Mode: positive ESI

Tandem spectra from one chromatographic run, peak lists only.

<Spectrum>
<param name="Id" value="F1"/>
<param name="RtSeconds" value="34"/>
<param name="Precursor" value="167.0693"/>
<peak_mz>78.051 83.049 84.974 94.047 95.083 108.032 109.068 120.079 121.085 123.082 125.095 125.988 139.052 139.116 148.010 149.020 149.049 149.067 150.026 151.077 165.051 167.069</peak_mz>
<ab>6 6 5 7 4 4 6 43 4 6 4 11 5 4 7 5 3 6 4 3 4 100</ab>
</Spectrum>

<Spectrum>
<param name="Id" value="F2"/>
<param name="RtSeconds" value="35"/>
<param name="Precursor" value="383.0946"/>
<peak_mz>126.054 145.089 149.028 153.099 162.080 167.070 178.053 186.992 199.020 200.075 203.052 208.066 209.090 225.107 227.085 229.115 237.162 239.085 252.075 310.104 323.714 383.090</peak_mz>
<ab>10 11 9 9 9 13 9 9 10 10 23 10 9 16 14 11 10 9 25 10 14 100</ab>
</Spectrum>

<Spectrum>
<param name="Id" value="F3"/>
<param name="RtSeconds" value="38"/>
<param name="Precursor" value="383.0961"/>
<peak_mz>85.025 115.032 132.053 148.113 163.049 166.085 181.050 181.075 185.113 191.027 196.081 201.076 206.081 221.042 225.070 225.101 239.032 250.082 250.114 252.075 320.126 383.098</peak_mz>
<ab>6 7 8 6 8 7 6 8 6 7 8 8 6 13 6 6 6 6 6 22 6 100</ab>
</Spectrum>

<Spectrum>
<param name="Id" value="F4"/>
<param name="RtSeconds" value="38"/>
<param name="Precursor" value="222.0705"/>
<peak_mz>97.029 97.063 111.078 125.048 132.016 132.072 133.086 136.988 141.049 145.047 160.076 162.081 173.020 178.086 185.081 186.089 195.057 195.108 200.948 205.072 216.911 218.052</peak_mz>
<ab>17 21 20 20 21 20 15 14 24 14 21 14 20 17 100 68 17 22 14 22 14 39</ab>
</Spectrum>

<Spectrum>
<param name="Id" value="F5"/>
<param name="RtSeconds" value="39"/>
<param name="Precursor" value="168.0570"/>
<peak_mz>84.953 85.023 106.042 107.048 109.064 121.061 122.067 122.112 125.060 126.012 126.040 140.040 141.089 150.088 151.068 151.096 166.086</peak_mz>
<ab>62 92 85 55 92 68 47 75 60 100 40 72 68 47 58 75 68</ab>
</Spectrum>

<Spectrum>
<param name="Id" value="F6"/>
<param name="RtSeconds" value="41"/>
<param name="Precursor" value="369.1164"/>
<peak_mz>113.062 159.076 166.083 167.075 170.095 190.062 197.091 199.065 207.067 209.083 210.011 212.109 218.127 239.150 240.125 251.932 272.066 297.028 327.123 332.184 338.168 369.117</peak_mz>
<ab>9 8 11 9 12 11 9 10 15 8 10 11 10 9 10 11 9 9 10 10 10 100</ab>
</Spectrum>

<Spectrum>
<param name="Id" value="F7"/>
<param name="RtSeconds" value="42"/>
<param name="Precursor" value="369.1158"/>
<peak_mz>91.066 95.051 121.032 142.084 154.950 165.059 178.051 180.091 181.065 185.041 196.075 201.069 207.066 211.099 262.109 331.169 337.144 339.682 353.102 354.160 361.691 369.116</peak_mz>
<ab>5 6 5 7 6 5 7 5 6 11 5 8 6 6 7 6 5 7 6 5 5 100</ab>
</Spectrum>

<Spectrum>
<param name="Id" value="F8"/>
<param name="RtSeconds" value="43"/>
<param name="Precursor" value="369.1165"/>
<peak_mz>97.027 146.060 180.030 181.114 183.098 198.054 201.005 206.035 207.061 209.078 210.078 220.113 229.011 249.072 254.919 262.106 308.188 311.173 324.147 350.199 351.199 369.114</peak_mz>
<ab>19 8 11 12 23 11 8 8 25 19 9 8 8 10 9 8 8 8 9 8 8 100</ab>
</Spectrum>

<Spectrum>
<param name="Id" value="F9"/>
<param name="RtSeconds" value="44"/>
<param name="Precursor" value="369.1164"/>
<peak_mz>89.026 163.015 178.051 183.098 185.042 205.973 207.055 209.078 211.059 211.093 230.121 233.109 238.083 240.140 246.090 247.081 259.070 278.129 289.063 309.088 315.114 369.117</peak_mz>
<ab>7 7 10 39 14 8 11 23 12 6 6 6 15 6 7 6 6 7 6 10 8 100</ab>
</Spectrum>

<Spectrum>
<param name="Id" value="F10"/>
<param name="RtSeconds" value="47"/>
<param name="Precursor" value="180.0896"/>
<peak_mz>110.027 118.047 123.038 131.019 135.043 137.065 141.019 143.001 143.098 147.044 151.073 154.071 155.109 161.053 162.081 162.096 165.061 167.069 169.076 171.086 173.059 180.090</peak_mz>
<ab>15 10 18 11 19 12 12 11 9 12 8 16 11 10 15 17 11 17 16 73 27 100</ab>
</Spectrum>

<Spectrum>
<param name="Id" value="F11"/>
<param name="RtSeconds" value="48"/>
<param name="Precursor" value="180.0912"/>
<peak_mz>79.053 91.032 95.086 107.084 116.924 121.064 125.095 126.054 127.052 143.107 145.051 146.036 147.042 149.052 150.029 153.079 157.020 162.088 168.036 171.086 171.937 180.091</peak_mz>
<ab>6 6 7 6 5 6 7 7 5 8 5 7 6 5 5 6 8 8 5 100 5 53</ab>
</Spectrum>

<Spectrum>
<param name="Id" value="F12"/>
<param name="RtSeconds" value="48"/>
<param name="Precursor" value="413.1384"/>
<peak_mz>134.096 143.105 169.025 183.101 201.048 207.068 225.108 232.930 233.002 237.077 251.012 252.024 253.120 254.115 282.138 287.019 299.087 306.091 384.211 393.182 411.142 413.140</peak_mz>
<ab>8 11 8 8 8 10 15 9 8 8 13 9 8 9 10 10 13 10 8 11 8 100</ab>
</Spectrum>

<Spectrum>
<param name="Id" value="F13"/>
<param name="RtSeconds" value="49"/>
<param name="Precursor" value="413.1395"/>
<peak_mz>136.048 143.106 148.049 164.048 165.054 181.081 183.100 199.062 213.111 223.057 225.080 225.120 243.951 247.933 250.079 251.015 253.108 254.103 257.132 282.144 411.140 413.144</peak_mz>
<ab>9 8 8 6 7 9 17 11 10 6 10 16 8 8 10 7 24 8 9 15 9 100</ab>
</Spectrum>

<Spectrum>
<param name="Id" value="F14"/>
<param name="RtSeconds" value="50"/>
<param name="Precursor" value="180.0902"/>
<peak_mz>83.047 91.059 97.103 118.039 125.093 127.051 136.065 137.058 140.088 142.069 145.050 149.061 151.035 155.034 162.078 164.052 166.059 167.003 171.048 171.085 172.087 180.090</peak_mz>
<ab>3 3 3 4 10 17 5 4 3 3 4 4 4 3 20 4 4 5 8 92 5 100</ab>
</Spectrum>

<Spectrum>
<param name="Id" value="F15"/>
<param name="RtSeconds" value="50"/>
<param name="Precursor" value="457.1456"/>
<peak_mz>136.932 143.105 172.956 181.052 203.138 217.090 239.083 242.149 256.828 279.027 295.156 297.039 297.128 298.037 299.103 299.145 309.106 315.040 324.125 329.130 442.124 457.152</peak_mz>
<ab>28 14 10 11 11 10 10 9 11 36 10 100 27 18 14 17 9 72 10 11 10 15</ab>
</Spectrum>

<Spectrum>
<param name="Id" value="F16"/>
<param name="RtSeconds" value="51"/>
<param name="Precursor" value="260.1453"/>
<peak_mz>83.048 100.038 125.091 126.039 129.022 143.107 153.064 162.099 165.124 167.081 171.085 172.082 173.078 180.091 181.054 181.090 182.074 193.079 199.062 201.021 215.033 217.074</peak_mz>
<ab>7 6 7 7 7 7 6 7 7 14 79 13 6 100 17 16 7 13 12 7 7 9</ab>
</Spectrum>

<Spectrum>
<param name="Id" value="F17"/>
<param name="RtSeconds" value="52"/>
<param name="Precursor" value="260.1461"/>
<peak_mz>113.022 118.048 123.048 125.101 142.062 143.106 151.073 153.074 159.035 162.080 164.071 171.085 172.087 173.065 178.029 179.088 180.091 181.050 181.092 199.062 215.050 217.074</peak_mz>
<ab>4 6 5 5 5 12 4 4 5 20 5 72 5 5 5 5 100 5 12 13 4 15</ab>
</Spectrum>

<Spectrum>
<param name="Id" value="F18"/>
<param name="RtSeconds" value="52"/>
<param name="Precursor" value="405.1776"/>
<peak_mz>167.070 181.052 181.085 183.109 199.062 209.082 216.081 217.081 223.134 224.135 227.054 245.071 246.075 263.033 263.076 286.091 328.100 336.100 359.169 403.160 403.211 405.182</peak_mz>
<ab>17 10 9 8 24 10 13 10 40 9 9 100 11 8 34 9 9 9 19 11 10 21</ab>
</Spectrum>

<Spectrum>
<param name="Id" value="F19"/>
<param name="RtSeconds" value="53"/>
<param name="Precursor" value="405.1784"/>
<peak_mz>132.086 166.057 167.070 179.045 180.085 181.054 197.121 199.064 200.070 217.073 223.135 227.092 245.068 246.079 248.299 263.082 266.058 275.047 338.121 341.160 359.174 386.197</peak_mz>
<ab>11 10 14 10 16 20 10 48 24 19 45 14 100 15 10 26 10 13 11 11 25 11</ab>
</Spectrum>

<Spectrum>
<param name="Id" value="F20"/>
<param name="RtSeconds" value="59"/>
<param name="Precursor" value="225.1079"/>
<peak_mz>97.027 118.047 123.077 128.007 133.097 139.078 141.084 146.060 151.062 152.076 157.053 169.957 181.046 184.057 185.046 191.099 195.057 203.069 207.130 209.077 211.029 225.110</peak_mz>
<ab>5 8 13 6 5 6 5 6 7 4 7 5 5 6 7 6 4 5 7 4 6 100</ab>
</Spectrum>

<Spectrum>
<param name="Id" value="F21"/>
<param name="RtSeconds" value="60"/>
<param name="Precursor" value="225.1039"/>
<peak_mz>85.064 93.032 93.070 98.984 123.081 123.115 125.098 127.039 136.076 148.084 151.073 160.996 162.134 180.103 181.145 191.074 200.977 203.056 204.097 207.137 209.158 210.977</peak_mz>
<ab>68 81 87 90 97 84 87 71 84 81 74 77 68 77 68 94 97 97 84 81 90 100</ab>
</Spectrum>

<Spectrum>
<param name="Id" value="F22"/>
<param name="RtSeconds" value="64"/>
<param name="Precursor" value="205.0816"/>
<peak_mz>118.063 143.106 147.036 148.063 151.014 151.075 156.101 159.121 169.082 170.057 171.118 173.061 180.009 185.030 186.110 187.096 205.082</peak_mz>
<ab>7 8 6 12 13 8 6 7 19 7 6 12 6 11 9 7 100</ab>
</Spectrum>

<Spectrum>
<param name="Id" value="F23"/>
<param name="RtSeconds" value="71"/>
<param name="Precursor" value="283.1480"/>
<peak_mz>83.085 84.959 114.102 125.050 137.094 155.106 167.079 177.052 179.096 186.989 193.126 196.095 197.986 205.080 217.000 223.090 225.003 242.125 247.239 251.052 265.148 283.152</peak_mz>
<ab>11 11 9 7 8 7 14 9 7 10 9 7 13 9 8 15 13 8 8 13 7 100</ab>
</Spectrum>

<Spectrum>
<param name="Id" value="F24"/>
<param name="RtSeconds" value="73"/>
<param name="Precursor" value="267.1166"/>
<peak_mz>105.071 113.964 122.059 169.048 183.104 191.105 195.055 197.953 199.029 204.078 208.985 209.081 211.101 230.130 243.068 248.098 250.121 251.083 251.127 255.044 265.135 267.120</peak_mz>
<ab>7 8 6 6 9 8 5 6 8 7 6 6 5 6 8 6 6 6 8 6 5 100</ab>
</Spectrum>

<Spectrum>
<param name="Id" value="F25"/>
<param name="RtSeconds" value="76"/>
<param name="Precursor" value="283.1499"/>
<peak_mz>85.098 86.058 89.058 107.082 111.116 114.099 121.111 126.046 133.081 151.057 165.129 166.094 214.087 223.095 223.137 224.096 226.060 261.064 266.101 267.074 281.134 283.151</peak_mz>
<ab>6 9 7 6 7 6 6 6 7 8 6 7 10 9 8 7 10 6 7 8 13 100</ab>
</Spectrum>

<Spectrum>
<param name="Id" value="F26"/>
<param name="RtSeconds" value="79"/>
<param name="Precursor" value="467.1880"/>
<peak_mz>144.065 145.059 162.096 165.089 183.029 183.106 192.030 195.033 207.080 223.097 241.086 249.076 264.099 265.102 267.119 269.098 279.044 295.084 373.150 384.091 465.268 467.192</peak_mz>
<ab>9 9 9 9 10 9 8 13 8 30 8 8 10 17 48 8 9 8 8 8 11 100</ab>
</Spectrum>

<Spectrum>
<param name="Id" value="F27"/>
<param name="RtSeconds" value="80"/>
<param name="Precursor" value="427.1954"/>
<peak_mz>95.017 139.039 155.034 181.054 184.052 186.125 208.086 209.039 223.095 224.096 225.107 226.113 227.091 247.129 257.036 265.142 266.152 269.174 275.088 281.142 377.165 425.195</peak_mz>
<ab>5 5 4 6 4 5 6 4 29 14 100 15 9 9 4 22 6 4 5 4 5 7</ab>
</Spectrum>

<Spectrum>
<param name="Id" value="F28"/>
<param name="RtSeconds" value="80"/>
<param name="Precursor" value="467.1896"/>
<peak_mz>120.046 195.067 207.055 223.094 225.107 233.076 236.099 249.109 253.103 265.036 267.080 267.126 269.134 290.080 295.118 299.089 301.038 306.203 315.142 355.671 465.187 467.186</peak_mz>
<ab>6 6 7 20 6 6 6 7 6 9 11 36 20 8 7 10 6 7 6 6 8 100</ab>
</Spectrum>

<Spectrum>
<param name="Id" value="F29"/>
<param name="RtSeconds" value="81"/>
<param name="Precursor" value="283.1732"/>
<peak_mz>89.057 112.082 123.058 133.087 138.042 139.055 160.991 163.143 166.062 177.112 178.111 187.059 197.050 201.097 205.087 229.040 237.027 259.100 260.048 261.071 272.133 281.123</peak_mz>
<ab>42 22 25 100 30 24 24 28 22 46 33 36 33 30 34 31 26 31 26 28 25 58</ab>
</Spectrum>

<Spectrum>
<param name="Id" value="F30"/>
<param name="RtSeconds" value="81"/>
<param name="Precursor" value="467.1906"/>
<peak_mz>108.080 113.059 125.098 158.076 177.038 194.051 209.075 217.126 227.091 234.117 248.128 263.087 265.144 267.120 269.106 269.137 299.165 307.138 313.128 319.080 406.968 467.187</peak_mz>
<ab>9 6 7 7 6 7 7 7 6 7 7 7 24 39 10 7 8 12 7 7 7 100</ab>
</Spectrum>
